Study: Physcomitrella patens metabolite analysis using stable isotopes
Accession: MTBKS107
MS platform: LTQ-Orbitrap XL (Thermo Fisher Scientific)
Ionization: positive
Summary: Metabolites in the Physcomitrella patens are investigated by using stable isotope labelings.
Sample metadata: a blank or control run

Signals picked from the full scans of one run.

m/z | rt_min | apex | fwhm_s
158.003 | 14.88 | 1.6e5 | 12
195.123 | 15.00 | 4.4e4 | 27
158.003 | 15.04 | 2.2e5 | 43
237.087 | 15.04 | 1.0e5 | 12
110.020 | 15.24 | 1.9e5 | 41
111.020 | 15.24 | 1.1e5 | 19
112.018 | 15.24 | 4.6e4 | 34
158.003 | 15.28 | 2.2e5 | 15
195.088 | 15.44 | 1.1e5 | 15
135.102 | 15.61 | 4.8e4 | 12
158.003 | 15.69 | 2.1e5 | 19
208.060 | 15.73 | 3.5e4 | 12
110.020 | 15.76 | 2.1e5 | 38
102.091 | 15.76 | 8.5e4 | 63
141.959 | 15.80 | 1.1e5 | 40
182.985 | 15.97 | 2.1e5 | 10
163.133 | 15.97 | 7.5e4 | 104
182.985 | 16.09 | 2.1e5 | 9
135.102 | 16.13 | 1.2e5 | 19
152.128 | 16.13 | 6.0e4 | 17
117.091 | 16.13 | 3.5e4 | 17
158.003 | 16.20 | 2.2e5 | 12
158.003 | 16.29 | 2.9e5 | 12
110.020 | 16.29 | 2.5e5 | 21
171.149 | 16.29 | 1.8e5 | 31
158.961 | 16.29 | 1.6e5 | 24
102.091 | 16.29 | 1.3e5 | 24
119.107 | 16.29 | 7.0e4 | 91
186.956 | 16.32 | 5.0e5 | 96
182.985 | 16.32 | 2.2e5 | 12
256.176 | 16.32 | 5.4e4 | 12
239.149 | 16.32 | 4.5e4 | 14
199.988 | 16.36 | 8.3e4 | 153
182.985 | 16.48 | 2.2e5 | 53
110.020 | 16.48 | 1.9e5 | 12
171.149 | 16.48 | 1.7e5 | 55
141.959 | 16.48 | 9.4e4 | 15
102.091 | 16.48 | 8.2e4 | 22
163.133 | 16.48 | 6.6e4 | 10
397.170 | 16.52 | 3.7e4 | 10
110.020 | 16.56 | 1.5e5 | 15
163.133 | 16.68 | 6.8e4 | 14
110.020 | 16.76 | 1.9e5 | 22
111.020 | 16.80 | 9.6e4 | 17
102.091 | 16.80 | 8.5e4 | 29
141.959 | 16.84 | 8.0e4 | 38
158.961 | 16.97 | 1.9e5 | 41
186.956 | 17.05 | 5.5e5 | 46
199.988 | 17.05 | 9.2e4 | 41
112.018 | 17.05 | 3.2e4 | 10
158.003 | 17.20 | 2.4e5 | 64
110.020 | 17.24 | 1.9e5 | 9
135.102 | 17.28 | 7.7e4 | 19
110.020 | 17.32 | 1.9e5 | 31
300.202 | 17.36 | 9.5e4 | 12
102.091 | 17.36 | 8.6e4 | 19
152.128 | 17.36 | 5.7e4 | 7
110.020 | 17.40 | 1.8e5 | 17
141.959 | 17.40 | 7.7e4 | 19
152.128 | 17.44 | 1.6e5 | 10
180.159 | 17.44 | 8.1e4 | 17
135.102 | 17.48 | 6.5e5 | 14
110.020 | 17.52 | 2.0e5 | 19
186.956 | 17.56 | 6.0e5 | 24
171.149 | 17.56 | 1.7e5 | 31
111.020 | 17.56 | 9.9e4 | 21
158.003 | 17.63 | 2.4e5 | 28
182.985 | 17.63 | 2.3e5 | 52
171.149 | 17.63 | 1.7e5 | 16
158.962 | 17.63 | 1.3e5 | 9
141.959 | 17.63 | 8.9e4 | 31
195.088 | 17.67 | 1.1e5 | 52
113.964 | 17.67 | 5.0e4 | 12
110.020 | 17.71 | 1.7e5 | 9
186.956 | 17.79 | 7.1e5 | 14
158.961 | 17.83 | 2.3e5 | 33
199.988 | 17.83 | 1.1e5 | 50
112.018 | 17.83 | 5.3e4 | 38
102.091 | 17.87 | 9.9e4 | 33
319.151 | 17.95 | 5.1e4 | 9
110.020 | 17.99 | 1.9e5 | 9
199.988 | 18.18 | 9.8e4 | 12
110.020 | 18.22 | 2.0e5 | 40
111.020 | 18.22 | 9.8e4 | 21
102.091 | 18.26 | 9.5e4 | 26
344.228 | 18.26 | 8.3e4 | 12
158.003 | 18.34 | 2.5e5 | 26
158.003 | 18.57 | 2.3e5 | 9
102.091 | 18.57 | 1.0e5 | 14
163.133 | 18.61 | 6.4e4 | 19
130.159 | 18.65 | 8.6e4 | 9
158.961 | 18.69 | 1.5e5 | 14
339.108 | 18.69 | 6.7e4 | 10
195.088 | 18.73 | 1.1e5 | 45
102.034 | 18.73 | 4.8e4 | 511
158.003 | 18.77 | 2.5e5 | 24
182.985 | 18.77 | 1.6e5 | 24
158.961 | 18.85 | 1.8e5 | 31
112.018 | 18.85 | 3.4e4 | 31
204.027 | 18.85 | 3.2e4 | 88
163.133 | 18.93 | 6.7e4 | 31
130.159 | 18.97 | 3.3e5 | 24
110.020 | 18.97 | 2.0e5 | 22
171.149 | 18.97 | 2.0e5 | 114
102.091 | 18.97 | 1.4e5 | 19
195.088 | 18.97 | 1.2e5 | 22
141.959 | 18.97 | 7.3e4 | 19
113.964 | 18.97 | 6.2e4 | 67
114.091 | 18.97 | 5.6e4 | 12
388.254 | 19.01 | 7.1e4 | 12
110.020 | 19.13 | 1.7e5 | 7
141.959 | 19.25 | 7.7e4 | 41
291.086 | 19.25 | 5.6e4 | 12
111.020 | 19.29 | 9.3e4 | 43
437.144 | 19.29 | 5.4e4 | 12
112.018 | 19.29 | 4.2e4 | 24
110.020 | 19.33 | 1.9e5 | 50
783.067 | 19.45 | 1.8e5 | 12
970.116 | 19.45 | 1.2e5 | 12
158.961 | 19.57 | 1.6e5 | 14
186.956 | 19.61 | 9.9e5 | 71
112.018 | 19.61 | 8.1e4 | 19
149.956 | 19.61 | 4.7e4 | 7
303.884 | 19.61 | 4.4e4 | 10
184.986 | 19.61 | 3.6e4 | 14
158.961 | 19.65 | 3.7e5 | 10
432.280 | 19.65 | 5.8e4 | 10
158.961 | 19.73 | 2.3e5 | 14
102.091 | 19.77 | 1.1e5 | 31
113.964 | 19.77 | 5.6e4 | 224
158.003 | 19.81 | 2.4e5 | 65
565.155 | 19.85 | 8.2e4 | 9
130.008 | 19.85 | 3.3e4 | 431
110.020 | 19.89 | 2.0e5 | 21
102.091 | 19.89 | 1.2e5 | 7
171.034 | 19.93 | 5.2e4 | 433
110.020 | 19.97 | 1.6e5 | 14
111.020 | 20.01 | 8.4e4 | 17
195.088 | 20.09 | 1.1e5 | 38
158.961 | 20.13 | 3.5e5 | 21
158.003 | 20.13 | 2.4e5 | 24
199.988 | 20.13 | 1.6e5 | 95
193.143 | 20.13 | 6.4e4 | 33
149.956 | 20.13 | 4.4e4 | 14
303.884 | 20.13 | 3.6e4 | 10
476.307 | 20.21 | 5.5e4 | 12
171.149 | 20.25 | 1.7e5 | 14
102.091 | 20.25 | 1.3e5 | 9
199.029 | 20.25 | 6.1e4 | 473
158.961 | 20.40 | 1.6e5 | 12
173.030 | 20.44 | 4.4e4 | 1091
449.108 | 20.48 | 2.5e5 | 12
110.020 | 20.48 | 2.0e5 | 26
102.091 | 20.52 | 1.5e5 | 12
110.020 | 20.60 | 1.6e5 | 12
195.088 | 20.60 | 1.1e5 | 35
520.333 | 20.72 | 5.5e4 | 10
119.107 | 20.84 | 5.1e4 | 164
110.020 | 20.92 | 1.8e5 | 24
102.091 | 20.92 | 1.4e5 | 44
195.088 | 20.92 | 1.1e5 | 17
158.003 | 20.96 | 2.3e5 | 32
158.961 | 20.96 | 1.6e5 | 24
449.108 | 20.96 | 1.5e5 | 12
110.020 | 21.04 | 1.4e5 | 12
141.959 | 21.08 | 6.1e4 | 38
186.956 | 21.12 | 9.6e5 | 15
158.961 | 21.12 | 3.9e5 | 15
227.983 | 21.12 | 2.7e5 | 15
199.988 | 21.12 | 2.0e5 | 12
111.020 | 21.12 | 1.9e5 | 12
112.018 | 21.12 | 7.7e4 | 10
184.961 | 21.12 | 5.8e4 | 15
303.884 | 21.12 | 5.2e4 | 10
204.967 | 21.12 | 5.2e4 | 12
149.956 | 21.12 | 5.0e4 | 7
184.986 | 21.12 | 3.7e4 | 10
195.088 | 21.16 | 9.5e4 | 39
564.359 | 21.16 | 4.8e4 | 10
111.117 | 21.20 | 4.0e5 | 7
147.138 | 21.20 | 6.9e4 | 10
129.127 | 21.24 | 3.7e5 | 10
182.985 | 21.32 | 1.6e5 | 37
141.959 | 21.32 | 6.5e4 | 20
986.111 | 21.32 | 3.4e4 | 29
158.003 | 21.41 | 2.0e5 | 12
171.149 | 21.41 | 1.7e5 | 53
398.177 | 21.41 | 9.0e4 | 12
212.118 | 21.57 | 7.4e4 | 12
430.174 | 21.57 | 3.3e4 | 10
110.020 | 21.61 | 1.5e5 | 25
102.091 | 21.61 | 1.3e5 | 25
158.961 | 21.65 | 1.7e5 | 17
333.167 | 21.65 | 1.2e5 | 12
415.169 | 21.65 | 4.6e4 | 12
158.003 | 21.73 | 2.1e5 | 25
102.034 | 21.73 | 3.8e4 | 72
171.149 | 21.77 | 1.6e5 | 32
110.020 | 21.77 | 1.6e5 | 37
195.088 | 21.81 | 9.7e4 | 20
